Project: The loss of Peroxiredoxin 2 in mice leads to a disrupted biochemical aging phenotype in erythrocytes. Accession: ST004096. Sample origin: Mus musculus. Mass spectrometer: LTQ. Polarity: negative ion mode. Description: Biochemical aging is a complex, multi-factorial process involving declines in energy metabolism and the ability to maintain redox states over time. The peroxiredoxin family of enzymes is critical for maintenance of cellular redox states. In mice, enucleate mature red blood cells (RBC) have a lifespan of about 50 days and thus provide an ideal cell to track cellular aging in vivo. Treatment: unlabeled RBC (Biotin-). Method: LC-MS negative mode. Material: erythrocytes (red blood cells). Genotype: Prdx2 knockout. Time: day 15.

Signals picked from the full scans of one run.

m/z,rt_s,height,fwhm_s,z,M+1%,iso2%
612.7,46,1.8e4,2,-,-,-
207.8,47,2.9e4,3,1,22,7
225.9,47,2.2e4,2,-,-,-
409.1,47,1.7e4,2,-,-,-
346.1,48,2.2e5,3,1,15,3
227.3,49,1.4e4,3,-,-,-
228.1,50,5.3e4,3,-,-,-
113.1,50,1.6e4,3,-,-,-
263.9,57,4.1e4,3,1,14,4
151.1,66,3.4e5,2,1,7,5
150.3,69,1.6e4,5,-,-,-
107.0,69,1.3e5,133,-,-,-
168.0,74,7.2e4,2,1,12,-
455.0,74,3.4e4,2,1,25,15
229.8,74,1.5e4,2,-,-,-
135.1,75,3.7e4,2,-,-,-
661.8,80,1.9e5,1,1,21,-
243.1,83,1.4e4,2,1,10,-
218.1,84,5.9e4,2,1,14,4
133.2,84,7.3e5,2,1,7,-
194.8,84,3.4e4,2,1,12,-
179.0,84,1.9e4,2,1,17,-
254.2,84,1.6e4,2,-,-,-
138.1,92,5.9e4,2,1,13,-
121.1,103,5.8e4,22,-,-,-
435.1,108,3.5e4,2,1,25,8
172.1,113,5.7e5,2,1,10,1
233.8,113,2.3e4,2,1,13,-
344.9,113,1.4e4,1,1,15,-
171.2,114,3.1e4,3,-,-,-
435.0,116,1.4e4,2,1,31,9
208.2,129,1.8e6,2,1,13,2
417.0,129,2.3e5,2,1,30,5
625.6,129,6.2e4,3,1,31,7
207.2,129,1.3e5,3,-,-,-
416.3,129,5.5e4,2,-,-,-
253.9,129,5.0e4,2,-,-,-
625.8,129,2.8e4,4,-,-,-
359.1,133,2.4e4,2,1,18,3
122.9,162,1.2e5,229,-,-,-
